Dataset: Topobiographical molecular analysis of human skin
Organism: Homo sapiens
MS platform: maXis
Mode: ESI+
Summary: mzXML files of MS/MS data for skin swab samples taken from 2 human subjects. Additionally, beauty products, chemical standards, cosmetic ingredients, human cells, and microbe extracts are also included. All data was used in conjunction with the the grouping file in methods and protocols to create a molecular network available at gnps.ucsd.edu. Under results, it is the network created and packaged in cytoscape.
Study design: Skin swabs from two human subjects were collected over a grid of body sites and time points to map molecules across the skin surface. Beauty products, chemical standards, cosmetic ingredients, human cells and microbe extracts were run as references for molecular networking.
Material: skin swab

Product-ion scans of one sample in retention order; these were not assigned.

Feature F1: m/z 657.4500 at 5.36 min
465.3381 234; 407.2963 144; 350.2558 131; 349.2541 181; 341.1133 118; 340.1113 215; 339.1082 464; 338.1052 415; 337.0988 293; 300.1894 77; 292.2135 118; 291.2136 400; 234.1753 110; 233.1724 834; 221.1364 272; 212.1289 86; 199.1211 110; 177.1101 551; 176.1348 234; 175.1320 999; 175.0956 82; 168.1043 104; 155.0976 75; 146.0924 223; 133.0844 453; 124.0796 139; 117.0896 637; 115.0729 125

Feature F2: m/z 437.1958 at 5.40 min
435.0895 353; 434.1873 323; 423.3466 338; 417.2369 470; 410.3375 308; 399.0816 411; 399.0551 470; 386.1502 308; 357.2055 382; 339.1882 367; 313.1647 308; 294.2493 338; 284.1372 411; 283.1361 338; 277.2093 338; 245.1269 323; 185.1276 323; 180.0929 323; 178.0974 397; 149.0222 367; 140.9988 308; 123.0845 294; 123.0492 367; 122.0770 882; 109.0631 353; 105.0332 999; 104.0692 353; 97.0611 308

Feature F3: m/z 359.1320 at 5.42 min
357.2094 45; 357.0817 23; 335.0160 22; 322.3149 34; 299.0846 23; 297.0697 29; 291.0401 22; 281.2058 22; 275.0883 24; 265.2110 23; 248.2527 22; 201.1109 44; 201.0002 22; 187.1293 22; 165.0779 22; 164.0774 188; 163.0734 999; 152.1460 26; 150.0601 140; 149.0579 762; 141.0697 23; 133.1002 30; 129.0532 21; 123.0360 22; 117.0054 23; 110.1058 22; 106.0365 37; 105.0325 579

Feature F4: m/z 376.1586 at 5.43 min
351.0921 69; 342.1532 75; 338.0994 75; 337.1053 107; 314.0520 116; 282.0766 75; 280.1094 66; 268.1648 69; 268.1095 81; 267.1532 107; 223.0784 95; 217.0829 69; 215.1305 66; 199.1269 81; 195.1217 66; 178.9741 72; 177.0897 110; 155.1439 128; 151.0933 63; 150.0613 209; 149.0579 999; 135.1147 83; 131.0848 66; 128.9764 63; 121.1008 98; 111.0445 83; 106.0352 78; 105.0315 465

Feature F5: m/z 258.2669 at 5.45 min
256.2611 263; 255.0713 263; 250.0948 319; 243.2105 333; 240.2629 610; 235.0600 319; 227.2675 305; 225.1411 277; 223.1264 361; 217.9948 402; 217.0797 846; 201.1834 277; 189.1104 263; 185.1519 236; 178.9921 263; 173.0187 291; 171.0916 277; 164.0768 333; 163.0717 999; 153.1281 291; 151.1128 277; 141.9494 277; 117.0883 333; 111.1178 291; 109.0964 263; 107.0849 263; 105.0335 291; 99.0771 319

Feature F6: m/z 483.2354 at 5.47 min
438.2096 371; 404.0990 371; 401.2186 500; 371.2286 484; 334.0923 677; 328.1267 419; 326.1634 371; 315.1593 371; 293.1965 371; 289.1382 838; 288.0887 371; 277.2127 548; 274.1681 532; 273.1656 999; 263.1232 612; 249.1054 371; 243.1481 484; 225.1326 403; 209.1176 371; 177.1171 355; 177.0914 790; 168.1115 500; 147.0903 387; 146.0937 435; 144.0774 484; 141.1116 355; 111.0434 467; 97.0630 419

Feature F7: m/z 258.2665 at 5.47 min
256.2545 666; 241.2885 333; 240.2666 438; 235.0570 438; 225.1952 386; 223.9796 438; 222.1060 351; 219.2030 333; 218.0859 333; 217.0800 824; 208.1344 509; 207.2090 351; 207.1375 368; 199.1273 386; 198.0878 368; 187.1631 333; 185.1513 280; 175.1461 386; 174.9857 351; 163.0749 719; 145.1006 333; 142.1153 368; 117.0877 351; 107.0852 333; 105.0683 351; 105.0306 999; 99.0772 386; 95.0832 333

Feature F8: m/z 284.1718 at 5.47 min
282.2804 58; 267.1922 53; 267.1582 156; 267.0298 53; 265.0111 63; 257.2383 53; 247.2419 93; 244.1722 58; 229.1020 73; 229.0574 60; 225.0968 55; 219.2118 88; 211.0605 55; 209.1884 81; 205.0084 53; 197.0036 53; 185.1104 106; 167.1385 53; 165.1349 60; 151.0639 50; 150.0598 214; 149.1295 106; 149.0580 999; 128.0614 50; 106.0341 60; 105.0312 375; 103.0725 58; 101.0580 86

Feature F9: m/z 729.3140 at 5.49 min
727.3909 416; 727.3147 515; 660.3998 227; 643.2991 235; 519.2974 227; 439.1592 310; 398.2573 318; 397.2439 318; 376.9852 272; 372.2252 257; 353.2150 227; 282.1702 219; 276.1544 235; 275.0751 250; 265.1608 371; 251.8145 242; 221.1339 530; 212.1296 318; 210.1159 227; 199.1232 507; 190.1192 666; 177.1103 999; 168.1055 341; 146.0913 371; 133.0847 545; 124.0769 371; 117.0900 288; 102.0658 606

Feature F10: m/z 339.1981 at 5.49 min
337.2247 129; 337.1847 77; 337.1031 999; 336.3127 70; 325.2628 77; 311.0538 70; 287.2423 92; 273.1723 55; 263.1583 73; 257.2479 92; 239.2422 70; 228.1331 84; 217.0800 92; 205.1223 92; 202.1433 84; 177.1621 81; 177.1066 73; 163.0744 77; 153.0350 77; 137.0979 107; 125.0599 99

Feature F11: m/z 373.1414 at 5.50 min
364.1548 167; 355.3031 97; 345.0979 123; 344.0901 104; 297.0012 108; 293.0484 130; 291.0518 215; 274.1689 149; 274.0901 104; 274.0380 212; 273.1653 999; 273.0455 286; 272.0326 134; 228.1361 100; 228.0205 97; 203.1169 100; 201.1096 535; 187.8017 104; 183.0955 141; 173.9982 134; 163.0031 100; 157.1275 212; 149.0596 104; 143.0007 97; 140.9587 100; 129.0540 171; 111.0420 308; 101.0560 141

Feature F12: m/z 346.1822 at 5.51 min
343.3422 38; 327.1876 41; 309.1905 38; 291.1678 60; 274.1711 74; 273.1678 240; 255.1573 71; 238.1444 60; 237.1398 220; 228.1338 474; 202.1112 129; 201.1105 999; 192.1074 38; 183.0996 76; 173.0920 47; 165.0778 38; 164.0772 196; 163.0721 144; 147.0614 49; 131.0576 39; 129.0544 346; 128.0802 480; 112.0466 39; 111.0425 281; 109.1047 44; 106.0361 73; 105.0324 80; 101.0589 124

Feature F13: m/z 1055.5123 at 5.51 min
1035.5979 33; 999.5823 33; 943.5176 36; 901.4860 32; 757.2841 33; 746.3270 35; 744.2971 42; 713.3737 62; 712.3641 80; 711.8712 59; 711.3695 209; 711.2899 41; 710.8567 493; 710.3625 392; 689.3578 42; 665.3498 32; 506.2419 35; 473.2581 50; 375.7202 33; 366.1711 53; 366.1400 47; 365.6722 312; 365.1701 999; 279.1293 32; 229.0815 41; 185.1304 35; 169.0822 35; 143.1054 32

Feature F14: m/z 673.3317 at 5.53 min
601.3169 204; 578.5353 160; 401.2133 284; 377.1822 155; 359.1483 195; 310.2024 182; 274.1718 173; 273.1682 999; 265.1572 231; 255.1601 173; 243.1468 173; 229.8164 169; 221.1369 253; 201.1100 426; 199.1218 200; 189.0435 191; 177.1097 551; 175.1338 253; 163.0740 399; 146.0876 169; 133.0847 444; 124.0797 249; 113.0582 191; 112.0447 186; 111.0428 475; 105.0316 173; 101.0582 178; 97.0636 204

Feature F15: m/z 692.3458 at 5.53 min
675.3788 68; 674.3810 137; 673.3773 559; 602.3229 190; 601.3165 503; 474.2728 74; 473.2719 405; 402.2181 160; 401.2136 597; 365.1427 56; 291.1757 42; 274.1717 163; 273.1670 999; 265.1598 57; 255.1556 52; 221.1365 84; 219.1199 57; 210.1140 45; 202.1157 56; 201.1095 489; 190.1193 51; 183.1018 83; 177.1098 91; 168.1030 44; 133.0845 67; 129.0524 133; 111.0424 343; 101.0587 95

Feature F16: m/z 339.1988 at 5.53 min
337.2341 83; 337.1027 999; 245.1425 20; 182.0862 23; 177.0880 48; 163.0714 27; 155.1055 21

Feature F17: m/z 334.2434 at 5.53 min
318.2265 30; 317.2305 101; 314.0463 30; 295.0788 24; 283.1463 23; 279.2490 21; 277.2128 22; 243.1556 65; 236.0884 23; 229.0966 27; 226.0912 28; 218.0067 21; 201.1045 24; 200.1327 140; 199.1305 999; 177.0904 53; 155.1039 58; 151.0641 42; 150.0605 89; 149.0579 795; 145.1213 37; 126.0959 26; 125.9954 21; 115.0758 21; 109.0991 52; 105.0325 249; 95.0483 22; 89.0584 23

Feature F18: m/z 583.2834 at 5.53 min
581.3354 418; 473.2675 367; 407.0592 245; 399.2389 306; 370.1454 245; 368.2201 275; 365.1348 367; 340.2217 245; 283.1759 275; 268.1584 255; 257.8095 245; 253.1382 275; 234.1435 285; 233.1659 326; 209.1051 296; 199.1223 968; 194.1095 255; 188.0991 255; 186.1217 275; 177.1107 550; 164.1019 326; 149.0815 275; 146.0924 275; 136.1080 275; 133.0850 999; 131.0680 255; 124.0793 520; 102.0683 357

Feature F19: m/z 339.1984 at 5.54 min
337.2308 102; 337.1021 999; 312.7850 26; 301.0408 27; 299.1648 31; 294.0040 29; 287.2458 24; 283.1128 23; 268.0363 24; 255.0968 25; 246.0679 27; 235.0326 26; 227.0519 27; 216.1349 25; 216.0443 25; 215.1131 26; 197.0539 35; 197.0064 24; 194.0291 23; 179.0008 26; 177.0904 33; 163.0747 48; 123.1176 27; 113.9630 25; 109.1005 23; 105.0311 45; 95.0871 29; 93.0681 24

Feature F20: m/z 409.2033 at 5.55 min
392.2112 131; 375.2232 75; 371.2325 84; 365.1300 119; 347.1082 175; 340.1043 84; 312.1208 78; 297.1486 75; 287.1838 91; 274.1712 115; 273.1660 187; 232.0824 84; 222.9751 81; 217.1452 103; 217.0800 347; 209.1166 212; 201.1116 87; 192.1094 131; 191.1053 999; 178.0897 100; 177.0892 809; 129.0521 128; 120.0477 165; 119.0467 400; 111.0404 125; 105.0317 169; 101.0680 103; 91.0501 87

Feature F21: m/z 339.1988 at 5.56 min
337.2312 129; 337.1023 999; 317.1744 30; 315.1735 26; 305.2397 25; 305.1090 25; 296.0187 25; 273.1693 34; 263.0842 25; 259.1392 31; 245.1986 31; 239.1777 27; 209.1153 45; 200.1302 27; 189.0708 30; 178.0922 34; 177.0881 37; 163.0725 93; 123.0409 27; 122.1028 26; 98.9723 28

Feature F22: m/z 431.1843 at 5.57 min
429.1785 412; 359.0945 323; 341.1279 999; 338.9870 338; 334.1651 382; 334.0851 338; 326.1563 323; 323.3438 367; 323.1208 426; 311.1288 323; 295.0993 323; 288.1057 338; 272.1615 382; 239.0548 323; 225.0581 323; 211.0675 382; 201.1102 367; 192.1064 309; 190.0590 338; 163.0387 338; 155.1080 382; 133.0635 338; 127.1115 397; 123.0779 426; 119.0487 323; 118.0810 309; 105.0322 984; 104.0721 397

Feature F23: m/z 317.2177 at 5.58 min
299.2551 66; 297.2953 48; 297.0644 31; 281.2466 41; 263.2362 43; 253.2515 33; 245.2246 53; 235.2404 29; 201.1311 29; 200.1346 141; 199.1308 999; 194.1611 30; 181.1618 34; 177.0901 120; 169.1196 29; 163.1262 32; 161.1250 29; 159.0122 35; 157.0852 42; 155.1436 47; 150.0610 88; 149.0581 888; 123.1122 37; 109.0991 58; 107.0839 33; 106.0352 30; 105.0323 194; 97.0992 33

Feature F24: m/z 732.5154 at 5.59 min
716.5208 778; 715.5156 999; 515.1558 298; 471.8175 288; 414.0796 288; 374.2418 288; 371.2119 307; 349.2540 336; 339.2177 375; 337.1070 403; 327.1997 327; 313.1597 307; 291.2149 336; 265.1589 423; 243.1547 403; 233.1726 740; 221.1359 740; 206.1059 298; 190.1167 490; 177.1121 759; 175.1304 576; 168.1029 509; 157.1221 336; 155.0953 288; 133.0858 807; 124.0775 673; 117.0894 480; 113.0607 403

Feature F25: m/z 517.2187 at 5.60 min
515.3665 220; 481.2921 211; 477.8916 238; 431.2829 220; 421.6877 220; 421.2120 229; 420.1826 202; 375.1232 220; 337.1067 275; 329.1938 202; 323.1401 211; 321.1037 999; 309.1516 238; 251.0800 211; 250.8281 247; 246.0524 247; 221.1085 202; 217.0789 202; 177.1104 366; 165.1040 211; 163.0795 257; 161.0239 211; 147.1024 220; 133.0877 238; 117.0893 247; 111.0420 458; 105.0332 623; 101.0560 238

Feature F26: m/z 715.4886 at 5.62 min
713.3677 298; 465.3363 123; 401.2177 90; 368.2673 90; 365.1324 87; 361.2227 80; 321.1811 80; 313.1966 78; 309.2266 78; 292.2195 87; 291.2119 418; 251.1888 83; 243.1506 265; 234.1755 177; 233.1719 822; 223.1519 80; 221.1363 139; 212.1312 80; 199.1260 135; 177.1100 142; 175.1297 999; 175.0936 90; 159.1366 94; 149.0564 106; 149.0233 94; 133.0832 369; 117.0900 805; 115.0749 132

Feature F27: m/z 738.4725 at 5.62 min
735.3439 607; 734.5612 578; 734.3527 343; 730.0683 284; 723.7485 313; 584.2257 255; 493.9269 313; 377.1978 264; 349.3957 284; 340.2072 274; 331.2038 323; 283.0795 255; 282.1904 392; 271.1752 255; 247.0858 255; 233.1710 304; 221.1365 304; 200.1190 264; 199.1218 519; 187.0914 264; 177.1078 725; 157.0820 274; 146.0936 274; 144.0762 519; 133.0837 999; 124.0804 685; 117.0864 411; 102.0699 264

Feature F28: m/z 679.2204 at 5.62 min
677.4070 32; 502.3177 40; 475.0102 31; 367.1444 54; 366.1354 260; 365.2114 37; 365.1340 999; 349.9645 30; 346.0110 30; 339.1995 35; 338.1041 147; 337.1027 650; 335.2200 30; 281.1627 30; 233.1727 44; 233.0694 49; 221.1383 61; 213.0624 30; 199.1240 76; 193.1136 31; 191.1158 55; 190.1207 46; 177.1109 116; 175.1252 37; 154.0871 32; 133.0854 111; 124.0791 31; 101.0562 53

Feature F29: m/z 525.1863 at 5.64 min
523.3101 467; 522.3373 677; 522.2011 451; 475.3740 500; 445.3177 403; 385.1430 419; 377.1909 693; 369.2929 435; 365.1318 967; 333.1607 419; 331.1807 403; 323.2258 403; 305.1146 403; 274.1626 516; 273.1674 918; 265.8389 419; 215.0227 387; 209.1539 387; 199.1273 467; 177.1102 451; 177.0867 999; 163.0742 467; 159.0969 500; 158.9546 419; 155.0931 451; 146.0950 741; 144.9545 419; 109.0964 387

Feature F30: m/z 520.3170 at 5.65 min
509.4944 245; 504.2216 254; 503.3234 462; 502.3137 368; 337.1023 264; 329.1611 236; 291.2151 368; 265.1099 245; 263.1421 236; 226.1001 264; 222.1326 273; 221.1356 415; 198.1045 245; 185.0717 273; 184.0725 999; 177.1064 434; 177.0894 358; 166.0863 264; 163.0725 735; 157.1207 386; 149.0231 254; 146.0900 490; 144.0773 254; 133.0869 264; 124.9976 434; 117.0922 349; 105.0316 763; 104.1070 434

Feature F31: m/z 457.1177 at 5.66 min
455.2481 117; 441.2696 117; 435.2554 140; 419.1844 117; 395.3265 140; 358.7101 156; 309.2750 117; 295.1845 123; 283.0758 123; 281.0557 128; 279.1857 117; 270.2361 117; 263.2486 179; 256.0279 117; 241.1711 134; 233.1526 117; 207.1002 128; 202.1122 140; 178.0943 140; 177.0892 999; 176.0154 140; 175.0145 128; 165.0144 117; 129.0193 123; 122.0785 134; 111.0675 128; 105.0323 575; 101.9473 123

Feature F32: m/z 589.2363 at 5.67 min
587.3920 188; 572.3839 217; 411.3282 246; 410.3181 280; 371.2262 164; 365.1286 261; 351.1138 198; 344.2201 169; 338.0918 203; 276.1526 174; 249.1647 188; 243.1460 357; 235.7921 222; 221.1392 246; 178.1128 159; 177.1098 854; 176.1104 154; 175.1297 290; 168.1070 265; 155.0973 396; 155.0682 164; 150.0588 193; 149.0578 352; 146.0910 463; 133.0828 999; 131.0685 193; 117.0869 174; 102.0658 328

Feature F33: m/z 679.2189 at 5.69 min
677.3132 106; 463.2498 38; 407.2865 31; 367.4078 29; 367.1400 43; 366.1372 263; 365.1332 999; 353.2137 31; 351.1150 39; 338.1051 111; 337.1018 427; 334.2122 30; 309.1860 36; 250.1591 29; 243.1474 39; 221.1380 67; 199.1234 50; 190.1150 37; 177.1093 119; 175.1306 51; 157.1175 37; 155.0963 54; 146.0901 76; 133.0850 188; 124.0805 50; 117.0891 124; 113.0564 35; 102.0698 61

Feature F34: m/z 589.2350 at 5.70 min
587.3260 395; 586.3243 999; 585.3201 164; 573.2810 109; 351.1231 95; 341.2087 78; 339.2029 67; 329.1936 71; 325.6788 74; 265.1542 76; 252.1364 67; 243.1481 121; 228.1526 67; 221.1334 138; 209.1366 67; 199.1263 81; 177.1099 231; 175.0917 76; 157.1225 67; 157.0823 69; 155.0938 121; 146.0937 131; 133.0852 221; 125.0776 76; 124.0775 226; 117.0904 117; 102.0658 124; 87.0707 71

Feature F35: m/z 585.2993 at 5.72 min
583.3099 123; 523.2557 180; 403.2180 165; 401.2178 135; 395.2022 120; 378.1943 157; 377.1919 404; 365.1366 135; 345.2293 108; 324.1844 108; 316.1873 135; 273.2211 138; 245.1370 116; 235.8227 112; 221.1356 239; 210.1114 183; 210.0318 101; 201.1090 266; 199.1273 172; 177.0885 999; 155.0975 180; 146.0963 112; 133.0850 254; 131.0681 131; 124.0806 176; 111.0450 165; 105.0317 254; 91.0613 105

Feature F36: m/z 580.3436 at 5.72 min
578.1798 127; 577.1719 185; 564.3345 144; 563.3411 174; 545.3295 417; 473.2691 210; 446.2407 160; 445.2409 472; 417.2104 196; 403.2094 149; 402.2149 403; 401.2136 999; 377.1994 212; 373.1772 110; 345.2273 486; 287.1615 110; 274.1685 110; 273.1679 549; 245.1519 135; 201.1093 439; 177.1099 315; 177.0882 632; 155.0690 146; 124.0784 121; 123.0404 97; 111.0424 235; 105.0308 268; 101.0593 105

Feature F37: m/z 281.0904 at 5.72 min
279.2272 801; 275.0769 999; 265.2570 264; 265.1391 231; 258.0808 223; 257.0661 570; 229.0891 215; 228.0746 223; 226.0816 999; 223.0345 198; 207.1232 223; 202.0671 190; 185.0115 504; 174.0769 198; 173.1313 206; 167.0007 347; 165.0426 363; 159.0338 281; 153.0291 917; 150.0258 215; 147.0289 248; 139.0040 405; 138.0446 190; 129.0188 306; 125.0510 223; 105.0317 751; 95.0851 182; 92.0524 182

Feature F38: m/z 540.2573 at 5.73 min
524.2518 28; 523.2524 71; 506.2462 36; 505.2407 99; 402.2176 59; 401.2147 121; 395.2037 81; 379.1975 34; 378.1964 135; 377.1942 529; 272.2206 74; 202.1132 56; 201.1100 603; 178.0930 148; 177.0896 999; 129.0525 67; 123.0426 41; 111.0424 71; 105.0323 205; 101.0580 47

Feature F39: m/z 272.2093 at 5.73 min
264.1398 133; 259.1008 139; 254.2160 284; 250.0446 126; 234.0401 158; 218.0888 126; 215.2007 196; 215.1365 126; 215.0199 133; 197.1349 126; 193.1992 133; 184.1739 727; 183.1717 999; 177.0881 379; 165.1618 228; 164.0200 133; 149.0572 177; 141.0862 145; 129.0510 126; 124.1234 133; 123.1149 417; 113.0586 145; 110.0996 126; 109.0985 392; 96.0893 164; 95.0843 145; 94.0759 145; 90.0535 683

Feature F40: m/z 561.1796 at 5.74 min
431.0682 361; 401.2158 698; 366.1397 325; 365.1336 999; 345.7151 409; 345.2222 361; 342.1964 349; 341.1933 313; 329.1902 409; 327.1960 313; 294.1980 397; 292.1898 529; 272.2255 409; 271.1260 373; 263.1455 301; 257.0650 397; 232.1309 301; 193.1108 337; 187.1131 301; 185.0073 433; 177.1025 529; 146.0962 301; 141.1098 301; 141.0201 445; 133.0840 542; 124.0791 337; 105.0310 614; 102.0678 337

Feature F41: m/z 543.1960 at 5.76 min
541.2980 291; 507.5056 330; 467.3241 262; 399.1967 262; 377.1929 504; 371.0755 281; 337.1811 262; 337.1047 524; 335.9483 281; 327.1972 262; 307.6690 271; 271.1260 291; 215.1277 291; 201.1120 359; 190.1175 339; 188.1043 271; 178.0931 378; 177.0905 999; 175.1266 349; 168.1124 310; 166.0841 368; 133.0847 611; 124.0825 252; 117.0883 398; 115.0779 281; 107.0852 446; 105.0297 601; 102.0678 252

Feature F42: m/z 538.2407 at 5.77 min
521.2366 131; 505.2341 91; 435.0815 96; 401.2131 83; 400.2022 94; 399.1978 396; 387.1629 86; 377.2010 99; 345.1541 214; 337.0899 80; 328.1881 83; 327.1486 236; 309.1266 96; 276.1578 72; 255.1572 72; 225.1148 80; 201.1049 72; 200.0967 118; 199.0936 420; 178.0933 177; 177.0888 999; 163.0336 83; 145.0479 169; 129.0555 75; 123.0419 91; 117.0893 104; 111.0383 72; 105.0322 348

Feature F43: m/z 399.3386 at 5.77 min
397.2604 63; 397.1353 66; 365.2010 66; 363.2621 63; 318.1560 66; 300.1515 68; 299.1534 97; 298.3013 60; 297.2959 360; 296.2919 999; 296.1522 68; 285.0586 60; 284.2312 66; 253.2205 68; 227.0759 71; 205.1252 97; 201.1092 108; 199.0881 57; 185.0087 71; 163.0666 57; 155.0362 57; 147.1096 63; 139.1095 66; 119.0790 63; 112.0756 60; 111.0425 57; 105.0663 60; 105.0316 68

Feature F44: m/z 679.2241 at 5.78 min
677.3175 71; 441.2580 37; 397.2434 31; 367.1385 31; 366.1374 235; 365.1338 999; 340.2034 29; 338.1035 93; 337.1026 416; 331.2180 34; 309.1878 29; 291.2166 35; 289.1629 28; 265.1647 34; 243.1266 46; 221.1347 94; 210.1115 38; 199.1259 43; 177.1106 117; 175.1297 36; 168.1049 55; 155.0969 47; 138.0330 30; 133.0839 178; 124.0761 41; 117.0886 34; 105.0316 29; 102.0674 31

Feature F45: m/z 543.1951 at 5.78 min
541.3537 788; 541.2952 353; 480.4723 541; 377.1891 576; 374.1764 376; 365.1285 423; 365.0468 388; 350.0633 353; 349.0557 858; 337.1024 553; 318.1985 329; 280.6927 353; 270.1513 353; 261.1075 999; 221.1356 670; 186.1217 341; 177.0900 705; 174.0664 317; 166.0872 329; 146.0673 329; 133.0855 999; 129.0533 317; 125.0799 364; 124.0779 623; 117.0878 400; 115.0395 411; 111.0697 317; 105.0325 423

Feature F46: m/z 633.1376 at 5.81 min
622.3108 30; 367.0674 46; 365.1295 35; 350.0613 110; 349.0568 451; 337.1026 33; 310.1533 33; 309.1775 47; 309.0980 47; 308.0945 206; 307.0919 999; 293.1824 60; 265.1641 37; 248.9831 31; 243.1495 38; 233.1725 34; 228.1406 42; 221.1362 65; 177.1102 93; 175.1300 54; 168.1046 41; 163.0753 55; 161.1150 33; 146.0906 40; 133.0829 107; 124.0788 41; 117.0894 53; 105.0321 51

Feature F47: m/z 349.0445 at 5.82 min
347.2266 485; 330.0741 371; 329.1547 571; 329.0842 799; 320.1769 571; 314.2494 771; 313.2246 714; 313.0909 542; 308.0980 600; 295.1934 571; 268.0411 628; 251.0737 657; 247.1669 600; 227.0848 685; 213.1462 742; 183.0828 542; 181.0414 600; 169.1183 685; 151.0957 999; 133.0887 685; 123.1132 542; 121.0614 685; 118.9185 600; 107.0873 600; 91.0556 542

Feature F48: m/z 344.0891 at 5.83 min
329.0817 34; 328.0793 141; 327.0760 999; 215.0256 35; 187.0241 24; 168.0545 37; 164.0766 39; 163.0728 223; 153.0678 31; 152.0595 117; 105.0316 135

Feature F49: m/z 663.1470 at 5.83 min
661.3864 33; 503.3160 28; 377.8079 29; 366.1344 35; 365.1312 62; 339.1096 39; 338.1064 225; 337.1016 999; 290.1915 28; 265.1628 38; 250.1672 27; 243.1412 44; 233.1702 33; 232.1245 39; 221.1364 100; 199.1207 65; 190.1172 50; 189.0434 33; 188.1043 33; 177.1098 117; 175.1312 30; 168.1031 47; 157.1231 30; 155.0983 60; 146.0904 48; 133.0846 173; 117.0878 65; 105.0323 33

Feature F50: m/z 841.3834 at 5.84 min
838.4759 308; 837.4608 500; 833.4459 396; 802.4380 331; 695.3539 353; 642.3188 345; 641.3104 580; 623.2925 602; 601.3211 279; 569.2565 690; 496.2540 301; 495.2517 323; 441.2042 389; 423.1943 595; 402.2185 367; 401.2214 396; 369.1497 396; 273.1678 264; 243.1469 308; 221.1363 396; 217.0770 331; 201.1101 999; 184.1028 301; 177.1100 264; 133.0814 426; 124.0813 294; 111.0421 441; 101.0560 272

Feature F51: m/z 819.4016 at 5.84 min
803.4426 174; 802.4259 469; 801.4236 805; 729.3675 243; 673.3790 278; 602.3224 226; 601.3167 547; 529.2609 113; 474.2768 101; 473.2751 388; 402.2152 209; 401.2131 903; 365.1361 107; 291.1778 122; 274.1775 104; 273.1667 541; 252.1679 145; 221.1331 101; 221.0791 156; 219.1182 116; 202.1154 295; 201.1100 999; 183.1012 165; 155.1054 104; 129.0544 113; 112.0494 101; 111.0426 469; 101.0596 304
